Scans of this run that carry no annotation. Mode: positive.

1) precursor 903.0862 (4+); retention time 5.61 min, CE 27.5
309.280: 100%
310.283: 21%
1803.341: 21%
1379.662: 21%
1707.859: 17%
932.078: 14%
504.909: 14%
988.938: 13%
612.404: 13%
362.651: 13%
252.725: 10%

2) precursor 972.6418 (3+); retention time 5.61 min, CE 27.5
309.279: 100%
1948.440: 30%
307.264: 28%
892.413: 24%
508.817: 23%
310.283: 22%
501.704: 21%
1470.903: 21%
359.440: 20%
259.156: 17%
277.404: 16%
287.668: 16%
248.933: 15%
248.529: 12%

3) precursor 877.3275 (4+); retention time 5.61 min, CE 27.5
309.279: 100%
2838.565: 16%
310.283: 14%
619.610: 12%
1163.390: 12%
427.719: 10%
253.290: 9%

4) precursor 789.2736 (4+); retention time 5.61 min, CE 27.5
309.280: 100%
310.285: 19%
990.338: 15%
307.265: 14%
463.424: 12%
219.100: 9%

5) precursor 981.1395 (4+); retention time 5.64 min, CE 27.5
309.280: 100%
310.284: 26%
2630.060: 11%
415.252: 7%
974.932: 7%
371.234: 7%
691.609: 7%
562.500: 7%
348.990: 6%
282.147: 6%
295.324: 6%

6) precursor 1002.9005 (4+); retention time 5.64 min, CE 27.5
309.279: 100%
310.283: 28%
2765.226: 12%
1116.892: 12%
701.272: 12%
2146.996: 10%
345.687: 8%
307.262: 8%
348.082: 7%
317.494: 7%
327.204: 7%

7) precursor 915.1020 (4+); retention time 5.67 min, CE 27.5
309.279: 100%
310.283: 17%
2035.135: 9%
1093.030: 8%
1525.110: 8%
1598.085: 8%
1292.616: 7%
1167.471: 7%
291.141: 6%
283.263: 6%
269.411: 5%

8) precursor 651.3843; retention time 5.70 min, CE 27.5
651.387: 100%
91.949: 9%
104.993: 8%
116.993: 7%
91.955: 7%
223.019: 6%
159.004: 5%
132.987: 5%
221.005: 4%
452.363: 4%

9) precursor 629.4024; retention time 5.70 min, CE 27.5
199.023: 100%
91.953: 41%
390.125: 19%
325.732: 17%
101.870: 14%
91.948: 14%
59.993: 12%

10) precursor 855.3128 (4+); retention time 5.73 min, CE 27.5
309.279: 100%
651.383: 49%
310.283: 25%
2500.226: 12%
2506.676: 11%
1564.261: 10%
655.573: 10%
1311.782: 10%
705.817: 8%
517.865: 8%
526.812: 7%

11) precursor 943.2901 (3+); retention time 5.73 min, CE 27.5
309.280: 100%
310.284: 13%
307.263: 12%
949.372: 10%
348.351: 9%
458.308: 9%
309.725: 7%
369.258: 7%
247.439: 7%
284.944: 7%
218.121: 7%

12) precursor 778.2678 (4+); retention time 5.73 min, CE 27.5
309.279: 100%
310.284: 22%
1405.626: 12%
935.830: 10%
566.302: 10%
707.011: 10%
493.984: 9%
348.651: 8%
227.196: 7%

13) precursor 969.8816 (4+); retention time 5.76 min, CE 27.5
309.279: 100%
310.283: 16%
615.209: 16%
1189.742: 14%
1320.741: 12%
430.825: 9%
423.608: 9%
362.965: 9%

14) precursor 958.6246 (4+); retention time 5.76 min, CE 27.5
309.280: 100%
310.284: 21%
307.263: 11%
3565.759: 10%
842.974: 8%
1438.010: 7%
1065.839: 7%
389.559: 6%
285.368: 5%
327.204: 5%

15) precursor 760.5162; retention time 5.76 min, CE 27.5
148.004: 100%
502.260: 17%
184.074: 12%
484.249: 5%
395.255: 3%
744.385: 3%
520.270: 3%
89.060: 2%
394.270: 2%
376.259: 2%
730.209: 2%
91.949: 2%
532.525: 2%

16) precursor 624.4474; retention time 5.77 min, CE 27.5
91.954: 100%
91.948: 61%
449.301: 49%
145.840: 48%
451.481: 45%
91.974: 43%
192.111: 43%
88.050: 41%

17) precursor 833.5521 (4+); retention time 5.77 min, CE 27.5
309.280: 100%
310.284: 23%
867.317: 10%
1601.062: 9%
508.658: 8%
604.556: 8%
273.279: 6%
283.176: 6%

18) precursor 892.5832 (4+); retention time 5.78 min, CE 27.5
309.279: 100%
2490.668: 19%
1598.586: 19%
486.431: 14%
310.282: 14%
404.648: 11%
331.107: 11%
283.262: 9%
285.432: 9%

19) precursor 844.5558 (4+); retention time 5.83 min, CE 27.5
309.280: 100%
785.479: 26%
310.284: 24%
661.484: 23%
2571.144: 11%
2530.886: 11%
2189.065: 10%
2342.691: 10%
844.565: 9%
432.328: 8%
725.070: 7%
365.577: 6%
277.412: 6%
244.236: 6%

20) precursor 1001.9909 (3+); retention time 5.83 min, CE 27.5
309.280: 100%
1280.103: 14%
1386.271: 14%
307.266: 14%
2178.676: 12%
357.453: 9%
313.428: 9%

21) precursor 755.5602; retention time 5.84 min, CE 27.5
91.953: 100%
89.060: 33%
659.574: 33%
268.990: 32%
477.361: 31%
216.010: 27%
456.269: 27%
62.989: 21%

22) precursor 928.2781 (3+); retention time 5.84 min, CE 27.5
309.280: 100%
1149.118: 21%
384.727: 19%
307.263: 18%
292.927: 16%
278.369: 15%
273.968: 15%
200.418: 12%

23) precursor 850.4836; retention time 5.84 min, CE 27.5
782.498: 100%
91.950: 65%
89.060: 49%
309.279: 36%
133.086: 23%
676.617: 22%
485.173: 20%
397.820: 19%
229.858: 18%
70.002: 17%
99.077: 16%
124.985: 16%
234.272: 16%
259.964: 16%

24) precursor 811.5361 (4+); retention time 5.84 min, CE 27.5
309.279: 100%
310.284: 18%
2507.151: 9%
2475.093: 9%
508.479: 8%
644.183: 7%
293.289: 6%
345.000: 6%
305.102: 6%
255.940: 6%

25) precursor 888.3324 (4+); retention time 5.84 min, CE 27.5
309.279: 100%
1599.694: 15%
2968.052: 14%
628.378: 10%
482.594: 10%
441.925: 9%
248.822: 7%

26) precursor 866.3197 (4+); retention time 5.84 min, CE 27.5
309.280: 100%
310.283: 16%
1723.204: 14%
2282.144: 13%
2653.176: 13%
653.954: 10%
599.432: 10%
311.341: 9%
277.589: 8%
404.078: 8%
331.449: 8%
300.307: 7%

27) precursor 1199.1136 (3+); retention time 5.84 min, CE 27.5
309.281: 100%
1254.084: 38%
710.160: 38%
645.578: 35%
613.010: 34%
394.291: 30%

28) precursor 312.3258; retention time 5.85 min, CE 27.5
312.327: 100%
91.951: 16%
112.560: 4%

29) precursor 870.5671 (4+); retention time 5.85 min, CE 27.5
309.280: 100%
310.283: 23%
1314.616: 22%
687.503: 22%
2001.603: 22%
1596.379: 20%
307.268: 20%
346.342: 17%
738.959: 16%
300.269: 15%
266.508: 13%

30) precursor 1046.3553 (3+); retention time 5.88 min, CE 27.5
309.279: 100%
1611.722: 17%
310.284: 15%
462.336: 12%
307.785: 12%
277.500: 10%
225.362: 9%

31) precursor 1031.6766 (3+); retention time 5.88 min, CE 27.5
309.279: 100%
310.283: 14%
1079.760: 14%
1418.101: 13%
835.666: 12%
211.691: 11%
529.797: 11%
352.881: 10%
307.265: 10%
251.662: 9%

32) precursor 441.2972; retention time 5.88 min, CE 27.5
441.299: 100%
91.954: 23%
91.948: 19%
283.140: 10%
83.035: 10%

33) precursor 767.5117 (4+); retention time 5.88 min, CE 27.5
309.279: 100%
310.283: 25%
508.477: 22%
1764.322: 17%
1449.108: 17%
605.247: 16%
709.187: 16%
1220.160: 15%
677.017: 14%
298.822: 11%

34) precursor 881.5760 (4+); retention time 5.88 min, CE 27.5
309.280: 100%
1425.726: 22%
310.284: 21%
347.228: 16%
470.247: 16%
248.669: 15%
266.466: 15%
248.499: 13%

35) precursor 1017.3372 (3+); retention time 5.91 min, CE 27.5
309.279: 100%
310.281: 17%
1839.146: 11%
1465.228: 10%
871.809: 10%
545.054: 9%
382.145: 7%

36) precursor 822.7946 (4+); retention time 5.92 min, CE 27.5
309.280: 100%
310.283: 22%
1243.961: 8%
577.128: 6%
727.968: 6%
594.311: 6%
868.305: 6%
806.477: 6%
251.338: 6%
300.184: 5%

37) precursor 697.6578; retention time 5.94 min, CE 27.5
360.324: 100%
536.692: 18%
91.952: 15%
318.811: 15%
89.060: 14%
504.692: 13%
595.088: 13%
452.011: 12%
301.272: 12%
64.049: 10%
69.943: 9%
53.074: 8%

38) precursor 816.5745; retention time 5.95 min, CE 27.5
184.074: 100%
91.949: 11%
89.060: 8%
309.282: 6%
715.009: 4%
404.233: 4%
266.026: 4%
133.087: 4%
79.928: 3%
130.937: 3%
78.990: 3%
76.986: 3%

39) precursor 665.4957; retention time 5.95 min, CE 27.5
665.499: 100%
91.949: 26%
91.955: 12%
498.236: 11%
508.402: 10%
508.487: 10%
377.995: 10%
471.121: 9%
578.621: 9%
490.258: 8%
146.065: 7%
76.890: 7%
73.944: 7%

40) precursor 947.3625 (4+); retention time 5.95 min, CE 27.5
309.279: 100%
1082.684: 34%
963.944: 30%
1179.912: 30%
742.324: 27%
1065.508: 26%
692.159: 25%
690.216: 24%
614.723: 24%
540.991: 22%

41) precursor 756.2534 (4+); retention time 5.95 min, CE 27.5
309.280: 100%
2715.038: 19%
1790.117: 19%
310.284: 18%
690.260: 18%
801.572: 17%
375.514: 16%
549.422: 16%
573.699: 15%
389.921: 15%
261.049: 13%
245.983: 12%

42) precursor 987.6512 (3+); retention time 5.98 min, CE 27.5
309.280: 100%
310.283: 14%
2609.914: 10%
673.036: 9%
1045.292: 9%
252.659: 7%
560.760: 7%
214.960: 6%
357.927: 6%
242.333: 5%

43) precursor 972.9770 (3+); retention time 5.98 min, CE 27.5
309.279: 100%
310.285: 16%
2602.309: 11%
800.107: 11%
837.446: 10%
1458.727: 9%
406.911: 8%
394.168: 8%
408.978: 7%
446.293: 7%
402.710: 7%
274.242: 7%
259.239: 7%
201.087: 6%

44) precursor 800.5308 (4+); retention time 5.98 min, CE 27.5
309.279: 100%
310.283: 23%
3194.858: 11%
782.569: 11%
1001.164: 9%
2045.080: 8%
1058.136: 8%
1029.587: 8%
1004.463: 7%
934.212: 7%
415.062: 6%
293.373: 6%
344.534: 6%
255.391: 5%

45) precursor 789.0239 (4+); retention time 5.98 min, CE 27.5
309.279: 100%
310.284: 19%
309.315: 8%
321.621: 6%
405.693: 6%
258.701: 6%
318.434: 5%
230.344: 5%

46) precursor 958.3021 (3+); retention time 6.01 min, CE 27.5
309.280: 100%
310.283: 15%
1054.311: 7%
979.971: 6%
278.928: 6%
352.675: 6%
348.244: 5%

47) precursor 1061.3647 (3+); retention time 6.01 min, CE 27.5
309.280: 100%
310.284: 22%
2171.359: 15%
1460.212: 15%
651.416: 14%
459.094: 14%
629.109: 13%
1057.633: 13%
617.483: 12%
481.340: 11%
280.051: 11%
230.264: 10%
263.605: 9%
282.216: 9%

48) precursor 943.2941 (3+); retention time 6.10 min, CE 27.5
309.279: 100%
310.284: 15%
2623.105: 8%
684.110: 7%
264.625: 6%
303.969: 6%
323.281: 6%
247.914: 6%
239.320: 5%
221.139: 5%

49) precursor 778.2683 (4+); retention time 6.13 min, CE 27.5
309.279: 100%
310.284: 17%
2167.792: 16%
721.179: 14%
869.325: 12%
277.727: 8%

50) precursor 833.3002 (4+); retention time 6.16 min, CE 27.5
309.280: 100%
310.284: 17%
609.260: 16%
851.445: 15%
302.056: 11%

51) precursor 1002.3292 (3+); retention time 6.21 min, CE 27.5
309.279: 100%
310.284: 14%
1385.978: 6%
720.706: 5%
583.548: 5%
309.314: 5%

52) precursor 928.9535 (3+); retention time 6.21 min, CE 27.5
309.279: 100%
310.284: 15%
1961.331: 9%
1282.172: 9%
1263.490: 8%
1082.747: 8%
339.869: 7%
444.983: 6%
252.260: 6%
361.572: 6%
204.191: 6%
306.906: 5%
203.720: 5%
290.039: 5%

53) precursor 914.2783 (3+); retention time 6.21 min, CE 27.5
309.279: 100%
310.282: 17%
508.067: 9%
665.188: 9%
192.328: 6%

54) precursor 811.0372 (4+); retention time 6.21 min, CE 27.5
309.279: 100%
2283.562: 21%
1860.080: 20%
710.672: 20%
806.221: 18%
310.826: 17%
506.382: 15%
497.349: 15%
496.420: 13%
302.836: 13%
259.917: 11%

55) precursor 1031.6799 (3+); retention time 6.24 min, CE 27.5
309.279: 100%
310.284: 15%
1068.385: 9%
328.009: 9%
443.402: 8%
387.192: 7%

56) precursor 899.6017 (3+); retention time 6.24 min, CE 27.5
309.279: 100%
310.282: 21%
2201.928: 17%
1664.670: 15%
823.564: 11%
350.765: 9%
265.061: 8%
208.822: 7%

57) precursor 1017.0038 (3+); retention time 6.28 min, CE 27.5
309.279: 100%
310.284: 12%
2286.848: 10%
1529.193: 8%
870.666: 8%
425.475: 7%
421.571: 6%
247.410: 6%

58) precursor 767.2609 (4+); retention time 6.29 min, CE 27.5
309.279: 100%
2251.850: 23%
1287.565: 22%
1499.461: 20%
792.797: 19%
566.594: 18%
709.356: 16%
455.901: 16%
240.129: 14%

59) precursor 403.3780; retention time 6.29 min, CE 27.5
91.950: 100%
190.094: 61%
136.172: 50%
368.889: 50%
64.996: 43%

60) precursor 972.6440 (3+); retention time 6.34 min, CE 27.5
309.279: 100%
310.282: 16%
1677.060: 6%
1135.036: 6%
1581.963: 6%
850.318: 6%
489.106: 5%
206.019: 3%
215.040: 3%
218.866: 3%

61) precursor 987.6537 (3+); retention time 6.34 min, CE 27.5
309.279: 100%
310.283: 11%
1423.940: 7%
231.916: 5%
212.549: 4%
218.942: 4%

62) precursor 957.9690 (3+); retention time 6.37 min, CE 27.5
309.280: 100%
310.283: 15%
1472.500: 5%
1029.381: 5%
1134.398: 5%
1117.315: 5%
667.550: 5%
545.496: 4%
551.297: 4%
440.478: 4%
366.721: 4%
454.538: 4%
409.519: 4%
247.854: 3%

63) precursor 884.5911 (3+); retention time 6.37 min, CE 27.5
309.280: 100%
656.418: 20%
1192.219: 19%
566.149: 18%
1426.286: 18%
586.083: 17%
617.872: 16%
428.173: 15%
556.761: 15%
386.125: 14%
363.978: 14%
255.681: 13%

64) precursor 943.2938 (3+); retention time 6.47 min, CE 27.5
309.280: 100%
310.283: 18%
2452.012: 8%
248.421: 5%
486.083: 4%
195.916: 4%

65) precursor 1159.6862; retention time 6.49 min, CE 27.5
91.952: 100%
1159.682: 25%
1138.421: 19%
682.862: 19%
204.794: 15%
234.140: 14%

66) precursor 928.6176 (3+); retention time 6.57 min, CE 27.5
309.280: 100%
310.284: 16%
1086.880: 9%
339.292: 9%
337.275: 8%
797.391: 7%
763.445: 7%
692.922: 7%
416.704: 7%
676.404: 6%
307.570: 6%
261.106: 6%
216.662: 5%

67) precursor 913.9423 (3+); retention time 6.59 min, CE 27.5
309.279: 100%
310.285: 11%
1129.592: 9%
1524.773: 9%
654.723: 9%
542.763: 8%
955.534: 8%
499.374: 8%
520.052: 7%
302.405: 7%
240.442: 7%
613.455: 7%
305.214: 6%
265.130: 6%

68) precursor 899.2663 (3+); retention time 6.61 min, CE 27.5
309.280: 100%
310.285: 13%
1021.802: 10%
935.593: 9%
537.027: 8%
275.121: 7%
194.047: 7%
257.326: 6%
211.981: 6%
233.283: 6%

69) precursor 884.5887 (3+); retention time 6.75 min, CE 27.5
309.280: 100%
302.197: 18%
273.785: 17%
225.646: 17%
201.685: 17%
237.864: 16%
294.388: 15%
206.372: 13%

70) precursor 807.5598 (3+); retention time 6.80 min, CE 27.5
184.074: 100%
309.278: 27%
185.077: 13%
310.283: 8%
1111.586: 6%
556.476: 6%
565.750: 6%
1262.810: 6%
214.019: 5%
197.169: 4%

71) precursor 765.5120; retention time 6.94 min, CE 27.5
514.461: 100%
638.454: 72%
86.097: 33%
146.983: 17%
697.523: 15%
91.951: 14%
439.496: 7%
184.074: 6%
280.177: 6%
459.174: 6%
348.280: 6%
311.150: 6%
419.508: 6%
287.724: 6%

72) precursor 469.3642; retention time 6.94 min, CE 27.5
469.368: 100%
91.950: 30%
223.798: 7%
102.899: 7%
325.862: 7%
216.092: 6%
81.939: 6%

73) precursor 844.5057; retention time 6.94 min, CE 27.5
593.456: 100%
146.982: 73%
91.954: 33%
86.097: 32%
661.484: 30%
184.074: 28%
776.522: 23%
91.948: 21%
717.450: 20%
571.470: 14%
761.377: 13%
679.921: 12%
151.878: 11%
209.984: 10%

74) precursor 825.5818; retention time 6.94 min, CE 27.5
184.074: 100%
91.950: 20%
185.078: 13%
86.097: 6%
736.885: 5%
260.854: 5%
677.194: 5%
86.092: 4%
357.832: 4%
58.926: 4%

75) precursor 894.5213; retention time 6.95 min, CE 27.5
643.473: 100%
146.982: 39%
91.950: 31%
86.097: 30%
767.464: 18%
621.488: 10%
122.996: 8%
176.143: 7%
62.965: 7%

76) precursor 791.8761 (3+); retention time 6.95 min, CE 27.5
309.280: 100%
310.284: 21%
184.074: 15%
733.423: 11%
1311.252: 10%
1295.981: 8%
1174.044: 8%
1439.575: 8%
357.115: 7%
689.407: 7%
282.406: 6%
478.617: 6%
179.540: 5%
205.743: 5%

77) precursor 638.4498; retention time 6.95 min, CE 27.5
91.951: 100%
514.459: 88%
517.694: 34%
344.869: 34%
593.738: 33%
96.088: 31%
146.981: 30%

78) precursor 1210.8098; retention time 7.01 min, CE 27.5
259.170: 100%
203.107: 9%
91.950: 7%
471.239: 3%
219.175: 3%
415.178: 3%
259.141: 2%

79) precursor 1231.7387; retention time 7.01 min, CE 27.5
1231.747: 100%
91.949: 19%
91.955: 16%
1199.813: 11%
681.666: 10%
540.046: 9%
129.120: 9%
152.059: 8%
222.012: 8%

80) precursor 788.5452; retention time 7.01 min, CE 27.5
148.004: 100%
184.074: 46%
91.950: 25%
502.262: 20%
540.357: 11%
615.902: 11%
413.006: 10%
631.000: 9%
65.028: 7%
60.083: 7%
62.010: 7%

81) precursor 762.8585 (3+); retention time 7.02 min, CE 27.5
309.279: 100%
310.284: 17%
481.239: 14%
184.074: 12%
2161.509: 8%
897.139: 7%
650.888: 6%
534.639: 5%
378.521: 5%
283.272: 5%
244.008: 5%
177.112: 5%
271.671: 5%
203.495: 4%

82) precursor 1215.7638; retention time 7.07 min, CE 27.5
1215.773: 100%
91.952: 14%
1132.367: 6%
725.098: 6%
961.703: 6%
620.149: 5%
347.968: 5%
370.817: 5%
467.569: 4%
178.787: 4%

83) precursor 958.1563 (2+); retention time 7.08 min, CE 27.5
309.280: 100%
307.264: 33%
1728.136: 31%
964.659: 28%
880.201: 24%
487.860: 24%
928.841: 23%
281.740: 19%
354.827: 18%
133.086: 18%
175.075: 15%
161.825: 15%
159.455: 14%
144.729: 14%

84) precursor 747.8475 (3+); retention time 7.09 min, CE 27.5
309.280: 100%
1439.935: 9%
691.973: 8%
1657.824: 8%
1742.926: 8%
399.202: 8%
401.324: 7%
307.906: 7%
193.186: 5%

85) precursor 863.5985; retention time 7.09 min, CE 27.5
91.949: 100%
184.074: 78%
121.931: 42%
161.977: 34%
212.054: 33%

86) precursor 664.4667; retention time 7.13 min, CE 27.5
540.478: 100%
146.983: 33%
91.949: 24%
91.955: 18%
664.463: 11%
230.138: 11%
641.905: 11%
525.871: 10%
495.281: 10%
339.214: 9%
195.209: 8%
103.928: 8%

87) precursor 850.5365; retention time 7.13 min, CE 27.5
184.074: 100%
91.950: 52%
667.471: 50%
146.982: 47%
86.097: 29%
490.744: 19%
90.990: 15%
516.149: 15%
536.863: 14%
223.823: 13%
110.899: 13%
101.886: 12%

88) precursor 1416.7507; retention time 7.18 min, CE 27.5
1087.688: 100%
919.743: 16%
525.031: 16%
413.415: 14%
289.857: 14%
285.030: 12%

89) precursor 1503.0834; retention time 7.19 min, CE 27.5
540.472: 100%
664.464: 84%
619.466: 66%
146.982: 37%
260.977: 32%
144.785: 31%
256.610: 28%
859.947: 26%
541.482: 26%
182.942: 24%
172.213: 24%

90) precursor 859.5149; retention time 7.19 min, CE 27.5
540.477: 100%
91.950: 51%
664.466: 50%
86.096: 22%
723.540: 22%
392.374: 17%
672.550: 17%
184.074: 17%
249.888: 15%
128.895: 15%
550.052: 15%
280.327: 15%
146.983: 15%
196.770: 14%

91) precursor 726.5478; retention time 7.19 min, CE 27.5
146.982: 100%
184.074: 39%
543.438: 39%
86.097: 29%
542.482: 21%
521.458: 20%
91.954: 19%
667.471: 17%
543.497: 16%
541.482: 6%

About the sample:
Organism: Mus musculus
MS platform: Thermo Q Exactive Orbitrap
Treatment: dimethyl fumarate
Medium: high-fat diet
Material: blood plasma
Sample: diet: HFD; chromatography: Reversed phase; Thermo Acclaim C30 (150 x 2.1mm,3um); sample source: Plasma
Dataset: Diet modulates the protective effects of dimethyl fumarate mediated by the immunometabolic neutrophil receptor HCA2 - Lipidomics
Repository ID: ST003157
